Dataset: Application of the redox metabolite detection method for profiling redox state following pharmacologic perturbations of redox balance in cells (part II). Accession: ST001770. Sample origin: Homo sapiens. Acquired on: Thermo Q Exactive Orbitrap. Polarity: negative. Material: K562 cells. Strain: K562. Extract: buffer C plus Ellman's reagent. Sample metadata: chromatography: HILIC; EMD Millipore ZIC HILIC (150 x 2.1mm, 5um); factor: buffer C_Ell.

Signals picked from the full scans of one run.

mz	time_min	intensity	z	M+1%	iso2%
365.237	1.63	6.4e4	-	-	-
474.363	1.63	6.2e4	-	-	-
461.364	1.63	5.9e4	-	-	-
599.502	1.63	5.6e4	-	-	-
280.135	1.65	1.9e5	-	-	-
697.296	1.65	1.2e5	-	-	-
367.359	1.65	1.0e5	-	-	-
467.304	1.65	7.4e4	-	-	-
742.543	1.67	9.4e5	1	47	29
868.576	1.67	8.7e5	1	64	-
844.577	1.67	7.7e5	1	55	-
716.527	1.67	6.8e5	-	-	-
534.489	1.67	6.2e5	1	45	-
866.562	1.67	6.0e5	1	68	-
894.591	1.67	5.0e5	-	-	-
804.581	1.67	4.8e5	-	-	-
778.566	1.67	4.4e5	-	-	-
892.576	1.67	3.9e5	-	-	-
365.343	1.67	3.9e5	1	28	-
388.253	1.67	3.6e5	1	20	-
239.060	1.67	3.5e5	-	-	-
840.546	1.67	3.1e5	-	-	-
441.253	1.67	3.1e5	1	36	-
381.232	1.67	3.0e5	1	12	-
321.211	1.67	2.9e5	-	-	-
87.045	1.67	2.8e5	-	-	-
758.574	1.67	2.2e5	-	-	-
223.029	1.67	2.2e5	-	-	-
272.119	1.67	2.1e5	2	43	-
485.279	1.67	1.9e5	-	-	-
76.970	1.67	1.8e5	-	-	-
826.564	1.67	1.8e5	-	-	-
698.562	1.67	1.7e5	1	55	-
311.296	1.67	1.7e5	-	-	-
281.125	1.67	1.7e5	-	-	-
91.289	1.67	1.5e5	-	-	-
393.769	1.67	1.4e5	2	70	-
465.289	1.67	1.4e5	1	36	-
313.079	1.67	1.4e5	-	-	-
698.517	1.67	1.4e5	-	-	-
339.327	1.67	1.3e5	-	-	-
323.081	1.67	1.2e5	-	-	-
736.496	1.67	1.2e5	-	-	-
329.249	1.67	1.2e5	-	-	-
508.474	1.67	1.2e5	-	-	-
335.296	1.67	1.1e5	-	-	-
363.327	1.67	1.1e5	-	-	-
419.258	1.67	9.0e4	-	-	-
297.280	1.67	7.1e4	-	-	-
698.490	1.67	6.2e4	-	-	-
693.476	1.67	6.1e4	-	-	-
513.310	1.67	6.0e4	-	-	-
362.237	1.67	5.5e4	-	-	-
295.228	1.67	5.4e4	-	-	-
293.177	1.69	9.2e5	1	19	4
309.280	1.69	3.4e5	-	-	-
644.601	1.69	3.2e5	-	-	-
327.233	1.69	3.1e5	1	29	-
353.201	1.71	9.8e5	1	12	-
842.562	1.71	7.4e5	1	48	-
397.227	1.71	5.5e5	1	16	-
673.485	1.71	4.7e5	1	34	-
259.111	1.71	4.5e5	2	19	-
337.206	1.71	4.4e5	-	-	-
699.500	1.71	3.9e5	-	-	-
807.599	1.71	3.5e5	-	-	-
91.177	1.71	3.4e5	-	-	-
671.468	1.71	2.7e5	1	44	-
688.496	1.71	2.7e5	-	-	-
266.119	1.71	2.7e5	-	-	-
91.176	1.71	2.3e5	-	-	-
88.063	1.71	1.9e5	-	-	-
752.552	1.71	1.7e5	-	-	-
646.616	1.71	1.5e5	-	-	-
305.249	1.71	1.4e5	-	-	-
91.288	1.71	1.4e5	-	-	-
343.171	1.71	1.3e5	-	-	-
410.001	1.71	1.2e5	-	-	-
689.478	1.71	1.2e5	-	-	-
390.269	1.71	1.1e5	-	-	-
618.586	1.71	9.7e4	-	-	-
329.192	1.71	9.5e4	-	-	-
325.275	1.71	8.8e4	-	-	-
258.122	1.71	7.2e4	-	-	-
225.133	1.71	7.1e4	-	-	-
388.156	1.73	3.5e5	1	24	-
645.453	1.73	2.0e5	-	-	-
271.228	1.74	5.8e5	-	-	-
269.249	1.74	5.3e5	-	-	-
228.205	1.74	4.2e5	-	-	-
738.497	1.74	3.4e5	-	-	-
717.531	1.74	3.1e5	-	-	-
481.039	1.74	2.6e5	-	-	-
267.233	1.74	2.3e5	-	-	-
303.233	1.74	1.7e5	-	-	-
88.062	1.74	1.6e5	-	-	-
426.969	1.74	1.6e5	-	-	-
289.024	1.74	1.6e5	-	-	-
697.486	1.74	1.5e5	-	-	-
438.991	1.74	1.4e5	-	-	-
299.259	1.76	3.9e5	-	-	-
265.029	1.76	2.6e5	-	-	-
764.569	1.78	1.0e6	-	-	-
275.980	1.78	9.8e5	-	-	-
241.217	1.78	9.4e5	-	-	-
276.988	1.78	7.3e5	-	-	-
290.991	1.78	7.3e5	-	-	-
224.002	1.78	5.8e5	-	-	-
522.921	1.78	4.0e5	-	-	-
259.985	1.78	3.8e5	-	-	-
616.474	1.78	3.2e5	-	-	-
806.560	1.78	3.2e5	-	-	-
426.987	1.78	2.9e5	-	-	-
293.646	1.78	2.7e5	-	-	-
509.289	1.78	2.4e5	-	-	-
382.998	1.78	2.2e5	-	-	-
369.981	1.78	2.1e5	-	-	-
672.499	1.78	2.0e5	-	-	-
238.128	1.78	1.8e5	-	-	-
394.007	1.78	1.6e5	-	-	-
646.456	1.78	1.4e5	-	-	-
260.992	1.80	8.9e5	1	8	-
522.283	1.80	2.6e5	-	-	-
599.321	1.80	1.4e5	-	-	-
393.023	1.81	1.0e6	1	15	-
440.953	1.81	9.9e5	1	17	-
317.990	1.81	9.5e5	-	-	-
423.027	1.81	7.5e5	-	-	-
180.013	1.81	7.2e5	-	-	-
291.125	1.81	7.0e5	2	36	-
849.611	1.81	5.0e5	-	-	-
297.244	1.81	4.8e5	-	-	-
115.076	1.81	4.8e5	-	-	-
306.999	1.81	4.3e5	-	-	-
761.552	1.81	4.2e5	-	-	-
305.019	1.81	4.0e5	-	-	-
279.233	1.81	3.9e5	-	-	-
795.562	1.81	3.5e5	-	-	-
257.240	1.81	3.4e5	-	-	-
233.155	1.81	3.2e5	-	-	-
597.306	1.81	3.2e5	-	-	-
700.533	1.81	3.1e5	-	-	-
151.981	1.81	3.1e5	-	-	-
251.014	1.81	2.7e5	-	-	-
269.213	1.81	2.5e5	-	-	-
257.990	1.81	2.4e5	-	-	-
334.002	1.81	1.8e5	-	-	-
482.296	1.81	1.7e5	-	-	-
225.186	1.81	1.4e5	-	-	-
337.013	1.81	1.4e5	-	-	-
274.000	1.83	9.8e5	-	-	-
334.994	1.83	9.3e5	-	-	-
378.981	1.83	4.8e5	-	-	-
426.999	1.83	2.0e5	-	-	-
391.025	1.85	8.7e5	1	24	-
435.253	1.85	5.0e5	-	-	-
478.294	1.85	4.6e5	1	27	-
100.986	1.85	3.3e5	-	-	-
462.299	1.85	3.1e5	-	-	-
185.969	1.85	3.1e5	-	-	-
383.009	1.85	2.4e5	-	-	-
780.580	1.85	2.1e5	-	-	-
264.161	1.85	2.0e5	-	-	-
363.049	1.85	1.8e5	-	-	-
343.261	1.85	1.8e5	-	-	-
319.987	1.85	1.7e5	-	-	-
485.992	1.85	1.6e5	-	-	-
244.998	1.85	1.4e5	-	-	-
623.322	1.85	1.2e5	-	-	-
584.358	1.88	7.9e5	1	40	-
806.596	1.88	6.3e5	-	-	-
272.124	1.88	3.3e5	-	-	-
251.483	1.88	2.8e5	-	-	-
138.020	1.88	2.7e5	-	-	-
457.237	1.88	2.4e5	-	-	-
322.998	1.88	2.4e5	-	-	-
554.312	1.88	2.0e5	-	-	-
235.171	1.88	1.7e5	-	-	-
407.222	1.88	1.5e5	-	-	-
229.993	1.88	1.4e5	-	-	-
437.268	1.88	1.3e5	-	-	-
250.145	1.88	1.2e5	-	-	-
273.133	1.88	1.0e5	-	-	-
375.996	1.88	1.0e5	-	-	-
283.256	1.88	7.7e4	-	-	-
459.327	1.88	7.4e4	-	-	-
644.601	1.88	7.2e4	-	-	-
349.978	1.92	7.5e5	-	-	-
258.008	1.92	6.5e5	-	-	-
185.155	1.92	6.3e5	-	-	-
436.284	1.92	5.6e5	-	-	-
639.901	1.92	4.5e5	1	21	-
350.985	1.92	4.5e5	-	-	-
480.310	1.92	4.5e5	1	30	-
458.970	1.92	4.4e5	-	-	-
452.279	1.92	3.7e5	-	-	-
367.065	1.92	2.8e5	-	-	-
551.956	1.92	2.7e5	-	-	-
332.975	1.92	2.6e5	-	-	-
365.118	1.92	2.5e5	-	-	-
320.102	1.92	2.5e5	-	-	-
717.531	1.92	2.3e5	-	-	-
515.991	1.92	2.2e5	-	-	-
87.045	1.92	2.2e5	-	-	-
354.102	1.92	1.8e5	-	-	-
329.234	1.92	1.6e5	-	-	-
483.170	1.92	1.5e5	-	-	-
503.973	1.92	1.5e5	-	-	-
281.060	1.92	1.4e5	-	-	-
334.972	1.92	1.4e5	-	-	-
604.328	1.92	1.1e5	-	-	-
481.236	1.92	1.1e5	-	-	-
323.081	1.92	1.0e5	-	-	-
610.376	1.92	9.9e4	-	-	-
313.238	1.92	8.2e4	-	-	-
580.327	1.92	7.5e4	-	-	-
455.221	1.92	7.4e4	-	-	-
646.617	1.92	7.0e4	-	-	-
249.150	1.92	6.2e4	-	-	-
409.237	1.94	4.9e5	-	-	-
494.326	1.94	1.0e5	-	-	-
757.100	1.95	4.3e5	-	-	-
464.315	1.95	3.0e5	-	-	-
376.974	1.95	2.3e5	-	-	-
542.347	1.95	2.1e5	-	-	-
249.032	1.95	1.9e5	-	-	-
617.478	1.95	9.9e4	-	-	-
474.134	1.95	9.6e4	-	-	-
354.962	1.97	7.1e5	-	-	-
229.959	1.99	1.0e6	-	-	-
158.061	1.99	9.7e5	-	-	-
192.056	1.99	7.5e5	-	-	-
74.005	1.99	5.4e5	-	-	-
333.593	1.99	5.1e5	-	-	-
744.558	1.99	3.8e5	-	-	-
396.088	1.99	3.7e5	-	-	-
112.052	1.99	3.4e5	-	-	-
191.978	1.99	2.8e5	-	-	-
80.965	1.99	2.5e5	-	-	-
264.161	1.99	2.5e5	-	-	-
788.552	1.99	1.9e5	-	-	-
410.240	1.99	1.7e5	-	-	-
528.294	1.99	1.7e5	-	-	-
231.955	1.99	1.4e5	-	-	-
689.176	2.01	7.4e5	1	40	-
74.135	2.02	5.2e5	-	-	-
230.997	2.02	4.7e5	-	-	-
83.274	2.02	4.3e5	-	-	-
243.992	2.02	4.3e5	-	-	-
807.600	2.02	3.9e5	-	-	-
530.070	2.02	3.8e5	-	-	-
389.028	2.02	2.5e5	-	-	-
544.180	2.02	2.4e5	-	-	-
433.049	2.02	2.2e5	-	-	-
764.527	2.02	2.2e5	-	-	-
446.898	2.02	2.0e5	-	-	-
869.580	2.02	1.8e5	-	-	-
356.960	2.02	1.8e5	-	-	-
540.330	2.02	1.6e5	-	-	-
221.082	2.02	1.3e5	-	-	-
91.288	2.02	1.2e5	-	-	-
333.075	2.04	6.6e5	-	-	-
289.088	2.04	1.7e5	-	-	-
641.214	2.06	6.4e5	1	38	10
743.546	2.06	3.4e5	-	-	-
114.038	2.06	2.5e5	-	-	-
91.289	2.06	1.3e5	-	-	-
344.027	2.06	1.2e5	-	-	-
369.069	2.06	1.2e5	-	-	-
283.192	2.06	9.6e4	-	-	-
691.178	2.06	9.3e4	-	-	-
698.562	2.06	8.3e4	-	-	-
369.313	2.06	8.2e4	-	-	-
242.176	2.08	3.8e5	-	-	-
351.034	2.08	2.3e5	1	19	-
305.097	2.08	1.3e5	-	-	-
341.281	2.10	3.4e5	1	14	-
258.008	2.10	2.8e5	-	-	-
229.135	2.10	2.5e5	1	22	-
868.576	2.10	2.5e5	-	-	-
430.145	2.10	2.2e5	-	-	-
842.561	2.10	2.0e5	-	-	-
845.581	2.10	1.4e5	-	-	-
261.946	2.10	1.2e5	-	-	-
102.056	2.10	1.2e5	-	-	-
437.268	2.10	9.9e4	-	-	-
235.134	2.10	9.1e4	-	-	-
698.517	2.10	6.9e4	-	-	-
370.109	2.10	6.6e4	-	-	-
646.457	2.10	6.4e4	-	-	-
227.129	2.10	6.2e4	-	-	-
518.993	2.10	5.6e4	-	-	-
226.181	2.10	5.4e4	-	-	-
514.285	2.11	2.0e5	1	43	-
347.244	2.11	2.0e5	-	-	-
457.054	2.11	8.2e4	-	-	-
277.018	2.11	8.0e4	-	-	-
255.984	2.13	7.4e5	1	9	56
197.996	2.13	5.3e5	-	-	-
393.982	2.13	2.6e5	-	-	-
874.624	2.13	2.1e5	-	-	-
714.511	2.13	1.6e5	-	-	-
289.932	2.13	1.4e5	-	-	-
239.060	2.13	1.2e5	-	-	-
143.071	2.13	1.2e5	-	-	-
745.561	2.13	1.1e5	-	-	-
885.556	2.13	1.0e5	-	-	-
225.008	2.13	8.6e4	-	-	-
315.081	2.13	7.4e4	-	-	-
116.960	2.13	7.1e4	-	-	-
228.205	2.13	6.5e4	-	-	-
768.534	2.13	5.7e4	-	-	-
254.221	2.13	5.6e4	-	-	-
438.992	2.13	5.6e4	-	-	-
568.363	2.13	5.6e4	-	-	-
517.990	2.15	1.4e5	-	-	-
281.060	2.15	7.3e4	-	-	-
81.046	2.17	7.8e5	-	-	-
195.030	2.17	6.7e5	-	-	-
159.103	2.17	1.5e5	-	-	-
806.560	2.17	1.4e5	-	-	-
122.991	2.17	1.2e5	-	-	-
134.895	2.17	1.2e5	-	-	-
779.570	2.17	1.1e5	-	-	-
143.916	2.17	9.6e4	-	-	-
173.118	2.17	9.1e4	-	-	-
243.172	2.17	8.1e4	-	-	-
513.994	2.17	7.9e4	-	-	-
830.596	2.17	7.1e4	-	-	-
381.205	2.17	5.4e4	-	-	-
295.898	2.19	4.2e5	-	-	-
268.065	2.19	4.1e5	-	-	-
297.896	2.19	1.2e5	-	-	-
521.994	2.19	7.4e4	-	-	-
228.161	2.19	6.9e4	-	-	-
171.103	2.20	6.7e5	1	12	-
291.921	2.20	4.1e5	-	-	-
289.923	2.20	2.6e5	-	-	-
145.087	2.20	1.5e5	-	-	-
155.992	2.20	1.4e5	-	-	-
238.067	2.20	1.4e5	-	-	-
805.584	2.20	1.4e5	-	-	-
170.028	2.20	1.3e5	-	-	-
700.504	2.20	1.2e5	-	-	-
293.918	2.20	1.2e5	-	-	-
561.971	2.20	1.1e5	1	42	-
349.087	2.20	1.1e5	-	-	-
231.124	2.20	1.1e5	-	-	-
715.516	2.20	1.0e5	-	-	-
245.933	2.20	8.0e4	-	-	-
378.242	2.20	7.9e4	-	-	-
247.930	2.20	7.9e4	-	-	-
752.550	2.20	7.8e4	-	-	-
198.990	2.20	7.4e4	-	-	-
130.087	2.20	7.1e4	-	-	-
501.666	2.20	7.1e4	2	57	-
292.192	2.20	7.0e4	-	-	-
523.991	2.20	6.7e4	-	-	-
871.661	2.20	6.3e4	-	-	-
269.140	2.20	5.6e4	-	-	-
372.157	2.22	2.0e5	1	21	-
318.986	2.22	8.4e4	-	-	-
350.119	2.24	7.2e5	1	16	-
245.130	2.24	6.6e5	1	13	-
174.056	2.24	4.1e5	-	-	-
254.698	2.24	3.7e5	3	28	-
464.302	2.24	3.4e5	1	34	-
154.088	2.24	1.9e5	-	-	-
157.087	2.24	1.6e5	-	-	-
429.628	2.24	1.6e5	2	58	-
185.987	2.24	1.5e5	-	-	-
179.035	2.24	1.5e5	-	-	-
240.584	2.24	1.5e5	-	-	-
236.039	2.24	1.5e5	-	-	-
260.114	2.24	1.4e5	-	-	-
272.140	2.24	1.3e5	-	-	-
169.087	2.24	1.2e5	-	-	-
183.103	2.24	1.2e5	-	-	-
557.082	2.24	1.2e5	-	-	-
273.171	2.24	1.2e5	-	-	-
408.124	2.24	1.2e5	-	-	-
344.036	2.24	1.2e5	-	-	-
207.012	2.24	1.2e5	-	-	-
187.098	2.24	1.0e5	-	-	-
163.062	2.24	1.0e5	-	-	-
762.515	2.24	9.8e4	-	-	-
545.974	2.24	9.5e4	-	-	-
894.591	2.24	9.5e4	-	-	-
241.145	2.24	9.3e4	-	-	-
548.147	2.24	9.3e4	-	-	-
185.082	2.24	9.2e4	-	-	-
302.991	2.24	9.1e4	-	-	-
263.576	2.24	8.2e4	-	-	-
105.019	2.24	7.4e4	-	-	-
257.176	2.24	7.1e4	-	-	-
385.210	2.24	6.9e4	-	-	-
419.258	2.24	6.4e4	-	-	-
808.604	2.24	6.4e4	-	-	-
464.187	2.24	6.0e4	-	-	-
309.102	2.26	7.5e4	-	-	-
